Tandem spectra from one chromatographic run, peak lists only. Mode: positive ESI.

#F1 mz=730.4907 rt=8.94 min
      m/z         I
  730.491       100
  728.500         7
  710.452         7
  710.119         6
  200.953         3
  664.446         2
  698.450         2
  711.134         2
  320.868         2
  710.785         2
  226.954         2
  665.459         1
  727.979         1
  603.384         1
  727.469         1
  307.266         1
  252.883         1
  664.947         1
  673.425         1
  686.436         1
  699.456         1
  227.206         1
  388.853         1
  548.335         1
  698.946         1
  705.787         1
  604.389         1
  128.956         1
  158.969         1
  681.430         1

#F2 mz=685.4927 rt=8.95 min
      m/z         I
  685.495       100
  307.264        39
  683.435        37
  216.922        19
  641.746        14
   95.087        13
  226.951        13
  308.269        12
  666.084        12
  682.427        10
  683.945         9
  637.402         8
  195.133         8
  651.653         8
  642.077         8
  666.435         7
  648.394         7
  648.905         7
  648.649         6

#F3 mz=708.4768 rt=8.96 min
      m/z         I
  708.477       100
  706.458         3
  706.960         2
  200.952         2
  642.937         2
  705.450         2
  226.952         1
  676.449         1
  307.265         1
  336.930         1
  368.888         1
  686.114         1
  676.948         1
  705.782         1
  651.426         1
  695.676         1
  310.932         1
  675.939         1
  253.882         1
  689.388         1
  378.825         1
  158.966         1
  675.443         1
  642.459         1
  685.452         1
  705.962         1
  673.411         1
  615.878         1

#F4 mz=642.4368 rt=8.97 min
      m/z         I
  642.437       100
  626.639        11
  640.921         6
  640.404         5
  626.389         4
  627.142         4
  639.407         3
  626.886         2
  639.906         2
  574.873         2
  312.303         2
  284.267         2
  283.267         2
  574.367         2
  310.839         2
  252.877         2
  184.889         2
  378.820         2
  242.851         2
  640.827         2
  585.382         2
  200.955         2

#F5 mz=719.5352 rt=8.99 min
      m/z         I
  719.535       100
  686.465         7
  686.966         7
  695.441         4
  695.774         4
  687.465         2
  310.932         2
  200.956         1
  716.465         1
  226.955         1
  242.942         1
  717.524         1
  696.447         1
  133.086         1
  252.881         1
  687.967         1
  717.475         1
  158.964         1
  320.871         1
  307.263         1
  688.426         1
  378.917         1
  684.441         1
  716.973         1

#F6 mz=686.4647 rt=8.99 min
      m/z         I
  686.464       100
  684.451         3
  666.426         3
  216.925         2
  683.471         2
  666.091         2
  684.950         2
  226.952         2
  654.434         2
  218.923         2
  559.349         1
  307.264         1
  666.755         1
  683.941         1
  653.438         1
  654.937         1
   90.976         1
  641.757         1
  629.406         1
  642.093         1
  620.418         1

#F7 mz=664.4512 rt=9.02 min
      m/z         I
  664.452       100
  200.954         5
  566.684         3
  662.438         3
  226.953         3
  662.928         3
  307.264         2
   90.978         2
  662.761         2
  311.302         2
  660.921         2
  661.936         1
  641.434         1
  631.412         1
  567.345         1
  242.848         1
  190.924         1
  661.432         1
  551.346         1
  604.880         1
  632.415         1

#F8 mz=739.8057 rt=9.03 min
      m/z         I
  739.806       100
  640.051         8
  640.388         8
  695.776         6
  708.475         5
  200.954         4
  640.724         4
  695.445         4
  307.265         3
  696.112         2
  641.055         2
  336.932         2
  696.451         2
  708.981         2
   89.061         2
  725.129         1
  226.953         1
  709.490         1
  216.924         1
  158.967         1
  133.088         1
  585.410         1
  736.463         1
  453.331         1
  725.795         1
   90.978         1
  177.114         1

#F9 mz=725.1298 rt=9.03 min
      m/z         I
  725.129       100
  625.710         9
  625.374         8
  681.097         4
  307.266         3
  680.763         2
  723.450         2
  626.043         2
  216.927         2
  200.957         2
  722.476         2
  681.448         2
  721.471         1
  252.876         1
  722.963         1
  226.956         1
  308.271         1
  352.903         1
  585.410         1
  541.381         1
  321.247         1
  346.801         1

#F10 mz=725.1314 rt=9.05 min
      m/z         I
  725.131       100
  625.376         9
  625.710         7
  626.044         4
  680.769         4
  681.103         3
  681.439         3
  226.954         2
  497.347         2
  541.384         1
  710.128         1
  409.302         1
  453.325         1
  200.956         1
  681.770         1
  722.465         1
  320.869         1
  629.435         1
  687.986         1
  723.470         1
  626.376         1
  722.967         1
  307.268         1

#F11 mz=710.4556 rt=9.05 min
      m/z         I
  710.455       100
  708.479        21
  611.036        11
  610.702        10
  707.470         8
  611.370         4
  707.969         3
  307.269         3
  676.446         2
  200.955         2
  666.435         2
  336.932         2
  611.708         2
  585.410         1
  497.346         1
  541.380         1
  706.965         1
  666.761         1
  676.950         1
  695.787         1
  453.322         1
  310.931         1
  675.437         1
  158.965         1
  695.430         1

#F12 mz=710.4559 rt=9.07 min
      m/z         I
  710.455       100
  708.479        23
  707.467         9
  610.703         8
  611.036         8
  707.972         5
  666.427         4
  611.372         4
  497.355         3
  666.090         3
  541.375         3
  611.703         3
  666.768         2
  200.953         2
  307.270         2
  695.778         2
  706.960         2
  453.335         2
  585.411         1
  216.928         1
  629.424         1
  158.967         1
  667.094         1
  676.438         1
  413.272         1
  676.939         1
  685.447         1

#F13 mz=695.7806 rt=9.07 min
      m/z         I
  695.781       100
  596.031         8
  226.955         7
  596.360         6
  216.924         4
  597.029         4
  596.696         3
  664.446         3
  651.423         2
  651.754         2
  307.267         2
  158.963         2
  497.351         2
  413.274         1
  133.089         1
  200.955         1
  664.955         1
  218.919         1
  498.368         1
  585.403         1
  453.322         1
  693.459         1

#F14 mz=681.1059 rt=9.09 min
      m/z         I
  681.104       100
  581.350         8
  581.684         8
  582.019         4
  226.955         3
  541.378         3
  497.354         3
  307.269         2
  216.925         2
  678.435         2
  679.453         2
  158.967         2
  678.940         2
  677.441         1
  453.320         1
  585.407         1
   90.976         1
  637.072         1
   89.062         1
  582.690         1
  200.955         1
  308.270         1

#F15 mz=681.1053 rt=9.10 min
      m/z         I
  681.105       100
  497.355         7
  581.688         6
  581.355         6
  541.381         5
  226.955         3
  200.953         3
  582.025         3
  453.326         3
  307.269         2
  216.924         2
  158.964         2
  644.163         2
  666.093         2
  679.449         2
  678.424         2
  629.439         2
  542.386         1
  454.329         1
  678.944         1
  321.248         1
  585.406         1
  637.084         1
  582.360         1
  656.093         1

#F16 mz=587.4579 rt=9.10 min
      m/z         I
  587.458       100
  200.954         2
  252.880         1
  158.966         1
  558.022         1
  226.953         1
  568.384         1

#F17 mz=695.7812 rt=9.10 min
      m/z         I
  695.780       100
  226.955        12
  651.418         6
  497.350         6
  651.751         5
  158.966         5
  216.928         4
  663.438         4
  652.086         4
  664.457         3
  498.355         3
  453.324         3
  664.956         3
  585.401         3
  541.381         3
  663.943         2
  307.271         2
  659.445         2
  693.450         2
  200.954         2
  596.029         2
  218.921         2
  652.422         2
  659.950         2
  671.775         2
   90.978         2
  596.363         2
  352.906         2
  680.775         2
  184.890         1

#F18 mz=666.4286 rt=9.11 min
      m/z         I
  666.430       100
  664.453        55
  663.441        26
  663.940        15
  200.955         8
  567.008         7
  497.351         5
  566.672         4
  541.383         4
  585.401         4
  632.428         3
  226.955         3
  567.340         3
  453.326         3
  307.269         3
  633.150         2
  542.378         2
  629.429         2
  158.966         2
  336.934         2
  633.414         2
  311.302         2
  498.354         2
  632.933         1
  631.427         1
  321.244         1

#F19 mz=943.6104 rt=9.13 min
      m/z         I
  943.610       100
  794.484         4
  794.989         3
  877.572         3
  307.263         3
  878.070         2
  795.484         2
  226.953         2
  878.572         2
  879.078         1
  795.996         1
  907.101         1
  404.918         1

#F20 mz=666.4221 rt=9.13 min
      m/z         I
  666.422       100
  664.445        75
  663.433        17
  663.928         9
  200.953         8
  497.350         7
  226.950         5
  307.262         4
  622.395         4
  541.369         3
  585.399         3
  641.406         3
  453.322         3
  641.744         3
  632.907         3
  542.377         3
  158.966         3
  454.329         2
  632.405         2
  622.058         2
  258.918         2
  631.405         2
  311.292         2
   90.976         2
  498.347         2
  651.737         2
  567.005         2
  629.431         2
  662.921         2

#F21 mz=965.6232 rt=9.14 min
      m/z         I
  965.624       100
  900.086        16
  899.583        14
  900.587         9
  226.953         3
  901.083         3
  307.264         3
  878.075         2
  158.964         2
  817.002         2
  816.511         2
  556.880         2
  878.574         2
  905.633         1
  352.905         1
  928.595         1
  877.564         1
  216.923         1
  453.323         1
  488.879         1
  420.898         1
  906.630         1
  336.927         1
  929.596         1
  929.101         1
  962.632         1
  794.477         1
  772.471         1
  930.605         1
  409.302         1
  901.594         1
  796.003         1
  961.617         1
  750.948         1

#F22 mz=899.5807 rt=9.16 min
      m/z         I
  899.580       100
  750.455         7
  750.960         4
  307.261         2
  226.951         2
  751.459         2
  834.045         2
  834.547         1
  833.533         1
  227.199         1
  199.168         1
  352.904         1
  896.902         1
  420.897         1
  862.566         1
  158.965         1
  863.565         1
  863.060         1
  835.045         1
  897.578         1

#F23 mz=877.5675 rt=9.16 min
      m/z         I
  877.567       100
  728.440         7
  728.943         5
  729.446         3
  200.951         2
  307.264         2
  840.548         2
  226.952         1
  841.547         1
  811.528         1
  336.925         1
  158.963         1
  841.045         1
  874.589         1
  875.563         1
  812.028         1
  875.607         1

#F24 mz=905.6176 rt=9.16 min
      m/z         I
  905.617       100
  877.564        35
  878.067        17
  901.586        14
  226.950        13
  902.083         7
  834.040         7
  834.545         5
  833.546         5
  158.964         4
  430.914         3
  362.929         3
  307.264         3
  878.563         3
  902.584         3
  879.078         3
  882.541         2
  200.950         2
  903.580         2
  901.076         2
  597.089         2
  294.939         2
  862.211         1
  861.538         1
  900.584         1
   90.976         1
  728.435         1
  336.925         1

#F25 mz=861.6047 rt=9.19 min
      m/z         I
  861.604       100
  833.557         2
  834.054         1
  226.953         1
  857.575         1
  456.849         1

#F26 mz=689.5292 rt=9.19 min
      m/z         I
  689.528       100
  686.468        36
  686.969        32
  687.469        12
  687.974         6
  226.956         2
  216.928         2
  685.968         1
  686.367         1
  200.958         1
  307.268         1

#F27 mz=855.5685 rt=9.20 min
      m/z         I
  855.567       100
  706.438         9
  706.936         6
  819.057         6
  818.547         5
  310.932         4
  819.558         3
  226.956         3
  378.922         3
  199.172         3
  789.529         2
  707.448         2
  200.955         2
  227.201         2
  446.910         2
  307.269         2
  790.027         2
  853.549         2
  820.062         1
  790.536         1
  158.966         1
  852.551         1
   90.977         1
  752.505         1
  852.884         1
  707.947         1
  216.925         1
  762.825         1
  832.534         1
  753.019         1
  853.890         1
  242.944         1
  807.173         1
  853.219         1
  514.903         1
  763.157         1

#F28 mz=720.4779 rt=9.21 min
      m/z         I
  720.478       100
  718.800        31
  227.205         2
  686.974         2
  226.954         1
  200.955         1
  174.957         1
  310.936         1
  686.471         1
  307.272         1
  718.474         1
  684.456         1
  378.926         1
  242.946         1
  687.476         1
  683.950         1

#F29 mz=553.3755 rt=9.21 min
      m/z         I
  553.374       100
  550.641        15
  551.643        10
  216.926         4
  158.967         3
   90.979         3
  226.959         2
  184.890         1
  242.855         1

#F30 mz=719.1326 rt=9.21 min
      m/z         I
  719.132       100
  227.204         8
  686.468         7
  310.932         4
  174.955         4
  200.957         4
  226.957         3
  686.969         3
  700.459         3
  252.883         3
  307.270         3
  687.472         3
  683.935         2
  378.921         2
  184.889         2
  216.926         2
  715.465         2
  704.469         2
  228.210         2
  310.839         2
  620.384         2
  717.535         2
  716.488         2
  701.123         2
  700.121         1
  320.869         1
  704.118         1
  700.793         1
  716.974         1
  717.453         1

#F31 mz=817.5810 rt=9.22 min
      m/z         I
  817.582       100

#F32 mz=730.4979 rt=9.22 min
      m/z         I
  730.497       100
  698.463        89
  698.965        54
  704.795        47
  704.457        44
  699.468        19
  705.123        18
  704.121        16
  699.974        10
  689.784        10
  307.269         9
  705.460         9
  226.957         8
  689.446         6
  320.869         6
  158.966         4
  388.863         4
  690.112         3
  456.853         3
  728.987         3
  524.845         2
   90.979         2
  252.879         2
  227.201         2
  216.927         2
  727.499         2
  264.927         2
  726.972         2
  710.800         2

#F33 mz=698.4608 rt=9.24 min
      m/z         I
  698.460       100
  227.204         2
  674.766         2
  675.102         2
  226.955         1
  307.271         1
  664.960         1
  675.436         1
  664.453         1
  695.457         1

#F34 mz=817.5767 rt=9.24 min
      m/z         I
  817.578       100
  226.953         5
  752.513         2
  815.520         2
  200.955         2
  792.841         2
  216.927         2
  158.964         2
  789.535         2
  792.508         1
  748.816         1
  753.013         1
  748.150         1
  790.033         1
  794.503         1
  704.458         1
  698.949         1
  777.496         1
  698.455         1
  786.514         1
  748.469         1
  814.557         1
  336.936         1
  753.513         1
  793.182         1
  310.928         1
  352.901         1
  719.115         1
  792.163         1
  307.268         1
  749.483         1
  446.902         1
  794.183         1
  294.938         1
  733.807         1
  690.110         1

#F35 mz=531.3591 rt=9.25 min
      m/z         I
  531.360       100
  200.955        30
   90.977        20
  226.955        13
  158.965        12
  307.268        12
  346.791         8
  283.268         8

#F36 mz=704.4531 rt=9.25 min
      m/z         I
  704.454       100
  226.955        35
  701.477        13
  676.443        10
  158.966         7
  676.949         7
  701.978         5
  686.112         4
  362.930         4
  200.956         4
  294.866         4
  430.845         4
  685.445         3
  656.432         3
  700.975         3
  702.452         3
  685.772         3
  660.435         3
  307.267         2
  498.830         2
  308.268         2
  320.867         2
  702.803         2
  689.459         2
  701.111         2
  404.934         2
  700.807         2
  362.862         2
  294.940         2
  686.444         2
  656.082         2

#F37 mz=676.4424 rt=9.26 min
      m/z         I
  676.442       100
  674.761        10
  200.953         3
  227.202         2
  336.928         1
  656.084         1
  642.437         1

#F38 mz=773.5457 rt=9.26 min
      m/z         I
  773.545       100
  226.952         1
  748.478         1
  742.485         1
  748.136         1

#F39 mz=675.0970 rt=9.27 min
      m/z         I
  675.095       100
  227.202        25
  200.953        21
  656.092         8
  642.444         6
  336.927         6
  576.352         5
  656.760         5
  226.953         5
  307.271         4
  673.427         4
  671.763         4
  228.205         4
  671.514         3
  672.454         3
  404.915         3
  656.424         3
  642.939         3
  216.928         3
  158.966         2
  268.939         2
  639.913         2
  308.271         2
  639.404         2

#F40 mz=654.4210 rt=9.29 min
      m/z         I
  654.421       100
  227.199         2

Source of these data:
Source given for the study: Marine Sediment
MS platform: impact
Material: marine reef sediment
Extract: 50% methanol
Method: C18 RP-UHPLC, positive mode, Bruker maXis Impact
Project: SEED Sediment Samples Dec 2018
Keywords: Marine Sediment, Reef, Soil
